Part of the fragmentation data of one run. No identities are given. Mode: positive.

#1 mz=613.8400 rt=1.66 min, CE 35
399.7686 100

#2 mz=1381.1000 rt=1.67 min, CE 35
456.2439 100

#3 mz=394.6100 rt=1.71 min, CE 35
281.2770 100

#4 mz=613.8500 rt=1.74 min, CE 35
250.0994 100

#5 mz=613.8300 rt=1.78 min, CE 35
430.8316 100

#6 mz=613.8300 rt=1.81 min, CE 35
270.8199 100

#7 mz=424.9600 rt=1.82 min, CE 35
294.3303 100

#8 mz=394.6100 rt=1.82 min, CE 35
221.1796 100

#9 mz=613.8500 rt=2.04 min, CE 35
156.1254 100

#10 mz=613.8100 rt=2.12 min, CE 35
458.9971 100
502.2881 57

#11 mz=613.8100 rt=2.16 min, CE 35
356.6596 71
359.0208 100
454.5765 50

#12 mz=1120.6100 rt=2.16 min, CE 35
1063.3008 100

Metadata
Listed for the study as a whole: food metagenome, blank sample
Mass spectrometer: LTQ-FT (Thermo Fisher Scientific)
Run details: food: Bread; organism: food metagenome
Title: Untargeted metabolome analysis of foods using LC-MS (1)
